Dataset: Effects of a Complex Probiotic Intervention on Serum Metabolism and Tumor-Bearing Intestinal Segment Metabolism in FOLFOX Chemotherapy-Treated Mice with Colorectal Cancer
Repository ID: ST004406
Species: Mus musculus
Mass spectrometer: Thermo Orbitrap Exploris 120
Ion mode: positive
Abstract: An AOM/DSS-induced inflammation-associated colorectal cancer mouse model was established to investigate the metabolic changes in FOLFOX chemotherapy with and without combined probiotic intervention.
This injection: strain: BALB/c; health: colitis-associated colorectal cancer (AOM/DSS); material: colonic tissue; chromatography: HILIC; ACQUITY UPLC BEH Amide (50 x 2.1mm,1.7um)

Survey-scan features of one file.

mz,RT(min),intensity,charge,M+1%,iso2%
319.227,0.90,4.3e5,-,-,-
439.266,0.90,4.0e5,-,-,-
689.560,0.90,3.0e5,-,-,-
297.242,0.90,2.9e5,-,-,-
301.216,0.90,2.9e5,-,-,-
361.208,0.90,2.8e5,-,-,-
300.290,0.90,2.7e5,-,-,-
125.038,0.91,1.5e6,-,-,-
262.139,0.91,1.3e6,-,-,-
330.196,0.91,5.6e5,-,-,-
776.577,0.91,4.8e5,1,46,-
154.097,0.91,4.2e5,-,-,-
877.579,0.91,3.8e5,-,-,-
335.193,0.91,3.3e5,-,-,-
299.135,0.91,2.9e5,-,-,-
218.113,0.92,3.5e6,1,8,-
335.221,0.92,2.0e6,1,25,-
200.103,0.92,1.9e6,-,-,-
317.211,0.92,1.7e6,1,19,-
201.087,0.92,1.3e6,-,-,-
530.345,0.92,9.9e5,1,35,-
313.154,0.92,5.5e5,-,-,-
132.102,0.92,5.0e5,-,-,-
371.229,0.92,4.4e5,-,-,-
398.290,0.92,3.9e5,-,-,-
379.164,0.92,3.4e5,-,-,-
142.035,0.92,3.0e5,-,-,-
200.201,0.92,2.6e5,-,-,-
170.092,0.93,2.1e6,1,10,-
449.266,0.93,1.4e6,1,28,-
523.243,0.93,1.3e6,1,27,10
288.155,0.93,1.3e6,1,12,-
313.273,0.93,1.3e6,1,24,-
273.090,0.93,4.9e5,-,-,-
122.081,0.93,4.6e5,-,-,-
97.076,0.93,4.6e5,-,-,-
172.206,0.93,4.6e5,-,-,-
502.314,0.93,4.2e5,-,-,-
88.076,0.93,3.9e5,-,-,-
206.066,0.93,3.0e5,-,-,-
251.103,0.93,2.8e5,-,-,-
97.040,0.93,2.7e5,-,-,-
507.269,0.94,1.7e6,1,23,-
407.240,0.94,1.4e6,1,24,-
423.214,0.94,7.6e5,1,23,-
128.143,0.94,4.0e5,-,-,-
212.103,0.94,3.3e5,-,-,-
173.107,0.95,3.2e5,-,-,-
355.248,0.96,1.5e6,1,21,-
183.061,0.96,4.0e5,-,-,-
87.055,0.96,3.7e5,-,-,-
483.271,0.96,3.7e5,-,-,-
126.102,0.96,2.8e5,-,-,-
197.128,0.96,2.8e5,-,-,-
167.081,0.96,2.8e5,-,-,-
165.051,0.97,1.9e6,-,-,-
70.029,0.97,7.1e5,-,-,-
270.133,0.97,5.5e5,-,-,-
200.128,0.97,5.3e5,-,-,-
157.097,0.97,3.7e5,-,-,-
321.059,0.97,3.0e5,-,-,-
151.061,0.99,3.0e6,1,7,-
283.103,0.99,1.4e6,1,13,-
244.129,0.99,7.3e5,-,-,-
74.060,0.99,4.9e5,-,-,-
119.081,0.99,3.9e5,-,-,-
138.055,0.99,2.6e5,-,-,-
400.342,1.00,1.6e6,1,25,-
272.160,1.00,1.2e6,1,15,-
199.001,1.00,5.8e5,-,-,-
199.999,1.00,3.9e5,-,-,-
334.155,1.00,3.0e5,-,-,-
120.055,1.01,2.3e6,1,9,-
150.112,1.01,1.6e6,-,-,-
140.002,1.01,9.6e5,-,-,-
538.519,1.01,4.9e5,-,-,-
202.216,1.01,3.4e5,-,-,-
124.024,1.01,2.6e5,-,-,-
492.345,1.02,6.2e5,-,-,-
594.413,1.02,4.7e5,-,-,-
158.165,1.02,3.4e5,-,-,-
409.199,1.02,3.0e5,-,-,-
232.129,1.03,2.5e6,-,-,-
453.343,1.03,3.8e5,-,-,-
188.176,1.03,3.1e5,-,-,-
184.064,1.04,2.2e6,-,-,-
416.300,1.04,1.3e6,1,25,-
470.421,1.04,3.5e5,1,37,-
650.439,1.04,3.1e5,1,37,-
300.253,1.04,2.9e5,-,-,-
331.205,1.05,2.7e6,1,16,-
468.405,1.05,8.7e5,1,34,-
466.329,1.05,8.5e5,1,21,-
295.287,1.05,4.9e5,-,-,-
83.060,1.06,2.0e6,-,-,-
375.130,1.06,6.6e5,1,24,-
285.098,1.06,3.5e5,-,-,-
250.093,1.06,2.8e5,-,-,-
180.102,1.06,2.8e5,-,-,-
131.118,1.06,2.7e5,-,-,-
239.225,1.06,2.6e5,-,-,-
136.062,1.07,3.6e6,-,-,-
490.389,1.07,3.7e5,1,42,-
355.237,1.07,2.8e5,-,-,-
733.996,1.08,7.0e5,-,-,-
79.230,1.08,6.6e5,-,-,-
741.099,1.08,6.1e5,-,-,-
731.999,1.08,5.9e5,-,-,-
735.993,1.08,5.7e5,-,-,-
739.101,1.08,5.3e5,-,-,-
743.096,1.08,4.5e5,-,-,-
90.091,1.08,3.9e5,-,-,-
718.022,1.08,3.1e5,-,-,-
281.170,1.08,3.1e5,-,-,-
306.118,1.08,3.0e5,-,-,-
463.282,1.08,2.8e5,-,-,-
716.024,1.08,2.8e5,-,-,-
79.008,1.10,6.5e5,-,-,-
79.452,1.10,5.8e5,-,-,-
267.059,1.10,3.9e5,-,-,-
737.104,1.10,2.7e5,-,-,-
745.092,1.10,2.7e5,-,-,-
720.019,1.10,2.6e5,-,-,-
450.047,1.11,2.6e5,-,-,-
236.113,1.12,2.9e6,1,11,-
177.043,1.12,2.3e6,-,-,-
113.034,1.12,2.0e6,1,6,-
245.077,1.12,1.8e6,1,11,-
204.086,1.12,1.6e6,-,-,-
446.053,1.12,1.0e6,-,-,-
499.057,1.12,9.0e5,-,-,-
658.066,1.12,5.9e5,-,-,-
186.076,1.12,5.8e5,-,-,-
393.050,1.12,5.4e5,-,-,-
553.059,1.12,4.6e5,-,-,-
262.103,1.12,4.1e5,-,-,-
442.059,1.12,3.6e5,-,-,-
737.990,1.12,3.2e5,-,-,-
550.063,1.12,3.0e5,-,-,-
730.002,1.12,2.8e5,-,-,-
315.106,1.12,2.6e5,-,-,-
338.050,1.13,3.7e6,-,-,-
340.047,1.13,2.7e6,-,-,-
179.040,1.13,2.2e6,-,-,-
285.047,1.13,2.1e6,-,-,-
707.076,1.13,2.0e6,1,6,-
336.053,1.13,1.8e6,-,-,-
84.081,1.13,1.6e6,1,6,-
283.050,1.13,1.4e6,-,-,-
287.044,1.13,1.3e6,-,-,-
342.044,1.13,1.2e6,-,-,-
721.055,1.13,1.2e6,-,-,-
86.060,1.13,1.1e6,-,-,-
444.056,1.13,9.0e5,-,-,-
79.230,1.13,8.8e5,-,-,-
286.103,1.13,7.9e5,1,15,-
181.037,1.13,7.3e5,-,-,-
79.452,1.13,7.0e5,-,-,-
497.060,1.13,6.8e5,-,-,-
501.054,1.13,6.2e5,-,-,-
660.064,1.13,6.1e5,-,-,-
448.051,1.13,5.9e5,-,-,-
154.061,1.13,5.7e5,-,-,-
552.060,1.13,5.5e5,-,-,-
391.053,1.13,5.0e5,-,-,-
289.041,1.13,4.5e5,-,-,-
662.061,1.13,3.8e5,-,-,-
79.674,1.13,3.8e5,-,-,-
78.786,1.13,3.7e5,-,-,-
656.069,1.13,3.4e5,-,-,-
503.051,1.13,3.0e5,-,-,-
723.052,1.13,3.0e5,-,-,-
232.044,1.13,2.7e5,-,-,-
395.047,1.13,2.6e5,-,-,-
554.057,1.14,5.1e5,-,-,-
605.063,1.14,4.4e5,1,37,83
551.061,1.14,4.1e5,-,-,-
257.113,1.18,1.3e6,1,12,-
210.135,1.20,7.9e5,-,-,-
511.455,1.20,2.7e5,-,-,-
529.338,1.21,1.6e6,1,30,-
466.389,1.21,5.4e5,1,33,-
566.381,1.21,3.3e5,-,-,-
227.125,1.21,3.0e5,-,-,-
181.009,1.21,2.8e5,-,-,-
168.051,1.21,2.6e5,-,-,-
115.063,1.22,6.8e5,-,-,-
178.072,1.22,5.5e5,-,-,-
200.078,1.22,4.2e5,-,-,-
251.101,1.22,3.9e5,-,-,-
183.101,1.22,2.9e5,-,-,-
311.040,1.23,6.8e5,-,-,-
110.035,1.23,5.1e5,-,-,-
160.061,1.23,4.3e5,-,-,-
409.122,1.23,3.3e5,-,-,-
175.999,1.23,2.6e5,-,-,-
119.035,1.24,1.9e6,1,9,-
1192.093,1.24,7.7e5,1,22,-
1198.082,1.24,6.7e5,-,-,-
769.594,1.24,5.7e5,-,-,-
